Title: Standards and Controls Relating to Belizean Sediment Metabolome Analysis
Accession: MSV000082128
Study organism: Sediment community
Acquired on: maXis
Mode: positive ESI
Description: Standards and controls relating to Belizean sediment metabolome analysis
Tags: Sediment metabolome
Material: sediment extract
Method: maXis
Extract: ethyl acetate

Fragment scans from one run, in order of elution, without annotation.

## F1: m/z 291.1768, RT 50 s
m/z (Th)|Int. (%)
105.038|5
117.069|5
121.049|5
122.074|5
147.054|4
154.075|15
157.083|100
158.086|12
193.035|5
193.093|5
221.071|5
225.084|5
238.163|5
282.099|5

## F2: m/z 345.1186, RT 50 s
m/z (Th)|Int. (%)
157.080|12
173.047|8
189.045|8
207.052|11
208.052|9
209.028|11
225.060|100
226.062|11
227.034|16
227.053|12
227.174|18
299.167|8
327.193|12
345.115|11

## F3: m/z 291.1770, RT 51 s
m/z (Th)|Int. (%)
121.063|9
150.060|7
154.077|12
157.084|100
158.085|14
177.019|4
189.060|6
200.110|6
219.095|5
222.067|5
223.098|8
225.084|7
244.069|5
263.089|8

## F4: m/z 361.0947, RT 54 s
m/z (Th)|Int. (%)
157.081|21
159.012|13
193.065|18
207.050|17
221.097|14
222.070|17
223.026|31
224.056|23
241.037|100
249.156|54
259.044|23
259.099|16
288.050|15
319.104|13

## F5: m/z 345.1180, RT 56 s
m/z (Th)|Int. (%)
157.084|25
189.042|36
191.056|20
203.069|17
207.043|20
208.075|16
209.023|35
225.061|100
226.060|31
227.036|55
227.172|23
307.142|17
343.119|16
345.116|28

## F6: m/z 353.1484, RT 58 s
m/z (Th)|Int. (%)
151.033|10
157.080|22
171.033|10
177.024|11
189.047|11
191.063|11
217.117|13
219.051|38
223.048|11
231.007|14
237.066|34
290.952|100
307.143|13
308.147|12

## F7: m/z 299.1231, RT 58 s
m/z (Th)|Int. (%)
121.065|14
151.048|13
157.076|12
159.050|15
161.055|100
172.074|16
173.086|13
179.060|16
188.137|15
207.053|14
210.065|13
228.076|13
229.112|15
283.172|28

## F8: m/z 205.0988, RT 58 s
m/z (Th)|Int. (%)
116.068|5
127.049|6
138.049|8
141.055|6
144.137|6
145.022|6
154.068|10
160.072|7
187.061|8
190.079|12
193.086|7
203.071|5
203.093|8
205.100|100

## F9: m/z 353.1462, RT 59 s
m/z (Th)|Int. (%)
148.069|39
157.079|41
166.023|24
173.046|21
191.061|40
195.031|42
209.063|29
219.053|70
223.052|16
231.003|31
237.066|88
249.011|18
290.951|100
307.138|30

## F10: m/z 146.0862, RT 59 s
m/z (Th)|Int. (%)
108.060|8
113.070|6
114.055|7
117.063|7
121.063|8
126.043|11
126.067|13
127.035|11
127.072|10
128.019|8
128.062|7
129.051|8
135.044|11
146.085|100

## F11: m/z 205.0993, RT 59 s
m/z (Th)|Int. (%)
85.066|10
115.020|14
133.033|10
147.025|18
148.072|10
154.075|11
155.062|12
156.054|10
172.128|10
189.065|17
190.078|11
195.108|11
203.084|14
205.100|100

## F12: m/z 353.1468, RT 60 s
m/z (Th)|Int. (%)
148.074|13
150.145|8
163.037|9
173.050|14
177.021|17
209.060|8
217.108|19
219.053|43
219.087|15
224.090|8
237.063|65
290.951|100
308.964|17
319.122|8

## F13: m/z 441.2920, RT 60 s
m/z (Th)|Int. (%)
139.070|33
151.070|8
153.087|26
154.089|8
183.097|100
199.055|8
215.122|56
216.126|18
217.109|14
249.154|10
265.122|9
301.096|29
303.136|8
320.113|11

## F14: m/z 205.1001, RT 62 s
m/z (Th)|Int. (%)
89.038|8
95.049|5
123.079|5
144.027|7
149.136|6
165.072|10
169.134|6
177.012|6
183.062|7
190.076|8
190.105|6
194.071|6
203.064|6
205.100|100

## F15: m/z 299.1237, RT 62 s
m/z (Th)|Int. (%)
148.057|8
153.034|8
157.085|10
161.053|100
162.062|11
168.057|10
169.078|8
200.107|10
207.029|8
208.071|10
217.096|9
219.047|9
227.181|8
263.089|9

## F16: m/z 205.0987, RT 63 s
m/z (Th)|Int. (%)
81.015|7
89.063|7
114.089|7
147.054|7
154.071|8
157.080|8
165.067|7
166.027|8
176.083|6
189.070|8
197.065|6
200.087|9
203.085|29
205.101|100

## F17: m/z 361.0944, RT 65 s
m/z (Th)|Int. (%)
114.090|13
153.029|13
157.082|57
167.044|13
196.034|17
224.025|19
224.991|41
225.110|33
241.035|100
242.085|15
246.152|20
249.159|28
259.048|46
327.145|14

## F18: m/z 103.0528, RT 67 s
m/z (Th)|Int. (%)
92.063|5
103.052|100

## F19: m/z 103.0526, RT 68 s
m/z (Th)|Int. (%)
85.066|5
88.023|6
103.053|100

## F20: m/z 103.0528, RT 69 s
m/z (Th)|Int. (%)
85.024|8
103.052|100

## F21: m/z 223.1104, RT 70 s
m/z (Th)|Int. (%)
114.041|25
141.958|20
147.056|16
154.073|100
155.076|27
156.036|19
156.059|33
162.047|19
165.063|69
171.039|18
191.058|14
207.049|15
209.068|19
223.113|20

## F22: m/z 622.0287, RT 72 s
m/z (Th)|Int. (%)
157.083|15
164.959|8
186.967|8
234.041|5
287.953|9
288.937|5
292.919|6
373.955|8
393.984|11
433.968|6
477.992|7
539.990|8
549.518|6
622.025|100

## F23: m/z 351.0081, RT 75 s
m/z (Th)|Int. (%)
145.018|8
152.124|11
163.038|9
170.050|8
177.021|11
205.116|12
210.996|10
211.019|12
212.060|13
219.046|8
223.057|9
233.002|8
237.063|13
290.949|100

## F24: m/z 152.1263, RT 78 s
m/z (Th)|Int. (%)
79.055|8
100.025|8
102.017|7
107.021|8
107.082|7
117.081|8
117.099|14
119.031|15
120.030|7
128.015|21
128.038|20
134.940|8
135.099|100
152.124|12

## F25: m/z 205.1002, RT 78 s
m/z (Th)|Int. (%)
121.042|7
122.069|5
182.054|10
190.069|5
202.066|6
203.084|12
205.100|100

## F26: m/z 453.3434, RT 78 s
m/z (Th)|Int. (%)
209.158|13
227.174|100
228.182|12
250.153|6
284.127|5
295.160|5

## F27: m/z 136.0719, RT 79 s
m/z (Th)|Int. (%)
103.046|16
117.095|14
118.090|8
126.053|19
136.072|100

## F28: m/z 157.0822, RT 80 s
m/z (Th)|Int. (%)
90.943|3
96.985|3
102.047|4
106.991|5
110.069|4
111.075|3
112.066|4
115.961|2
121.074|3
125.046|4
139.049|3
139.075|13
146.958|3
157.082|100

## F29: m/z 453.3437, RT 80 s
m/z (Th)|Int. (%)
209.162|12
227.174|100
228.177|17
249.164|6
250.156|5

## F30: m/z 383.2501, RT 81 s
m/z (Th)|Int. (%)
115.076|8
157.081|13
203.967|6
217.027|8
238.998|6
249.155|100
250.162|17
273.075|6
286.003|7
289.047|6
303.121|7
315.091|6
317.044|7
365.165|6

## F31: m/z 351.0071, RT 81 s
m/z (Th)|Int. (%)
137.019|8
189.037|9
211.098|10
212.994|12
220.019|8
231.014|13
249.027|7
261.055|12
271.119|9
290.951|100
291.959|17
308.967|10
319.086|7
349.188|16

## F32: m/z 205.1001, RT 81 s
m/z (Th)|Int. (%)
105.041|11
131.082|9
158.004|13
163.046|11
171.096|11
176.047|10
179.080|12
185.788|12
187.092|10
189.067|21
190.075|16
202.073|26
203.079|13
205.098|100

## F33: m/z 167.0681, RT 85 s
m/z (Th)|Int. (%)
84.957|43
103.050|5
107.044|11
111.052|14
121.060|44
124.085|8
136.049|52
136.084|14
141.949|11
149.058|15
150.088|11
151.144|10
164.054|14
167.070|100

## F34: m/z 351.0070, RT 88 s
m/z (Th)|Int. (%)
127.071|16
135.118|14
144.039|12
159.013|19
192.134|13
195.033|34
215.092|27
225.041|20
229.045|14
231.007|16
290.949|100
291.966|14
308.961|38
349.184|17

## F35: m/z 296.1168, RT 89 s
m/z (Th)|Int. (%)
114.086|14
121.061|47
149.043|31
158.048|71
159.008|21
161.057|61
167.052|36
176.057|100
177.018|29
195.031|52
211.049|17
218.112|17
227.082|55
229.092|13

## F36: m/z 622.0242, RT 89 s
m/z (Th)|Int. (%)
176.122|13
177.018|10
192.996|14
229.908|10
338.122|18
355.962|11
359.908|11
406.840|11
411.982|10
476.010|16
540.010|29
560.531|12
569.850|10
622.027|100

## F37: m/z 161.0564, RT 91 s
m/z (Th)|Int. (%)
103.052|8
105.066|6
120.074|6
121.062|15
128.068|11
145.051|5
149.042|17
159.073|3
161.055|100

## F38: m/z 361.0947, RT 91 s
m/z (Th)|Int. (%)
109.067|10
121.061|12
159.011|14
172.054|12
177.022|20
192.989|21
205.015|17
223.027|48
227.079|17
241.037|71
242.039|14
249.154|100
250.156|12
259.051|26

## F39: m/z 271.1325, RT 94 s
m/z (Th)|Int. (%)
121.061|12
136.063|12
141.055|10
142.066|9
144.035|14
157.080|42
160.082|45
169.084|10
193.096|21
201.112|21
202.103|32
211.103|100
235.096|13
253.173|10

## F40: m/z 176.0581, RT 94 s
m/z (Th)|Int. (%)
80.993|41
101.056|43
105.018|46
136.077|43
140.036|52
147.054|56
148.062|48
149.040|44
156.063|100
159.011|71
159.090|44
164.021|36
166.982|36
173.874|56

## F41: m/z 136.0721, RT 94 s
m/z (Th)|Int. (%)
94.027|8
107.046|7
109.097|7
119.046|13
124.051|9
136.069|100

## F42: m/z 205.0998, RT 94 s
m/z (Th)|Int. (%)
118.058|3
129.067|5
131.000|3
135.034|6
138.967|4
146.091|5
162.089|4
167.043|4
186.954|5
190.081|11
191.085|5
202.062|8
203.085|6
205.098|100

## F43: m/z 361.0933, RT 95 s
m/z (Th)|Int. (%)
84.959|8
149.043|9
177.020|7
195.032|12
205.017|6
211.014|9
223.029|14
227.078|10
239.026|7
241.035|65
242.042|15
249.157|100
250.154|10
259.053|9

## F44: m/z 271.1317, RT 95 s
m/z (Th)|Int. (%)
114.096|10
121.062|26
136.074|12
151.072|24
157.078|29
160.079|27
167.061|9
170.049|9
193.100|21
202.102|10
211.103|100
227.173|24
238.111|9
246.981|9

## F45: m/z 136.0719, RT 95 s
m/z (Th)|Int. (%)
79.051|5
89.059|9
89.079|13
120.040|6
136.071|100

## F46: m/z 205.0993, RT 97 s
m/z (Th)|Int. (%)
102.968|2
115.067|3
121.066|4
151.076|3
169.086|3
176.037|3
178.079|7
187.004|2
187.056|2
189.101|3
190.078|6
194.108|3
203.084|11
205.101|100

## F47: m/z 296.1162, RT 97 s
m/z (Th)|Int. (%)
121.064|25
140.038|8
149.041|32
158.048|26
161.055|26
167.053|46
168.057|9
176.060|46
177.021|26
195.031|21
213.044|7
227.082|100
228.084|6
248.099|7

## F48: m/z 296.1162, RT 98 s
m/z (Th)|Int. (%)
103.054|9
121.063|36
140.034|9
149.042|27
158.048|43
159.008|11
160.017|7
161.055|25
167.054|52
176.059|30
177.021|33
195.033|12
213.042|9
227.083|100

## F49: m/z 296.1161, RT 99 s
m/z (Th)|Int. (%)
98.019|9
121.062|16
122.067|8
149.044|43
158.046|48
159.010|18
161.057|31
167.052|27
176.059|28
177.022|35
183.096|6
195.033|19
213.042|19
227.082|100

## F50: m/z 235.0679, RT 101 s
m/z (Th)|Int. (%)
74.931|11
103.051|44
114.093|9
121.063|70
141.008|11
147.046|13
163.044|10
183.068|11
192.996|100
194.987|10
198.148|10
211.004|16
214.822|11
227.076|12

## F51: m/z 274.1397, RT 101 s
m/z (Th)|Int. (%)
76.036|7
103.051|16
117.026|9
121.061|7
135.091|8
136.071|100
137.077|13
141.038|10
161.054|12
161.074|7
197.002|8
220.209|7
227.172|13
274.139|7

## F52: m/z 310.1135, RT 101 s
m/z (Th)|Int. (%)
121.064|16
149.043|19
158.047|34
163.033|11
167.054|16
172.055|16
177.024|18
181.053|34
190.059|23
192.992|18
195.043|13
199.101|17
227.079|50
241.081|100

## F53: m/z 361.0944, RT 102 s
m/z (Th)|Int. (%)
114.090|18
158.045|17
159.011|43
177.021|34
192.994|18
199.054|12
223.027|63
223.089|13
227.081|47
241.040|57
242.039|16
249.157|100
250.161|24
259.048|24

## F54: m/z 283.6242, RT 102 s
m/z (Th)|Int. (%)
114.089|100
121.061|55
155.059|25
158.049|43
159.008|23
173.078|25
195.033|64
208.072|25
210.064|26
214.844|27
215.044|23
215.093|92
224.099|89
227.083|40

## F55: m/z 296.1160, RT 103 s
m/z (Th)|Int. (%)
103.052|8
121.063|19
149.043|29
158.048|30
159.011|14
161.055|23
167.053|31
176.057|41
177.020|23
195.030|18
218.078|7
227.083|100
228.087|4

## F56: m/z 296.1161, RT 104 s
m/z (Th)|Int. (%)
103.053|13
121.063|34
140.039|10
149.042|45
158.048|51
159.009|18
161.056|24
167.052|51
176.058|52
177.022|48
195.032|26
213.042|12
218.075|7
227.083|100

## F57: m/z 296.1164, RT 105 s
m/z (Th)|Int. (%)
103.052|8
121.064|20
140.037|12
149.042|35
158.048|47
159.010|10
161.056|21
167.053|58
176.058|54
177.021|32
195.032|21
213.042|9
227.081|100
229.078|4

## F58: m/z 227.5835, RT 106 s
m/z (Th)|Int. (%)
98.019|12
100.110|100
103.053|16
107.024|11
121.063|44
140.038|9
149.043|49
158.047|56
159.010|31
167.053|61
176.059|46
177.021|76
195.033|42
209.163|25

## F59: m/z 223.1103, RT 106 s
m/z (Th)|Int. (%)
84.959|15
91.052|100
107.047|43
117.070|17
121.063|29
165.070|11
177.020|15
178.077|24
180.093|20
193.102|40
203.091|18
205.099|90
211.106|15
223.109|36

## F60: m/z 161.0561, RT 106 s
m/z (Th)|Int. (%)
79.049|8
100.073|3
103.051|9
107.024|4
111.041|6
115.047|4
115.076|3
120.078|30
121.063|27
128.068|7
139.073|3
149.038|12
159.066|4
161.055|100
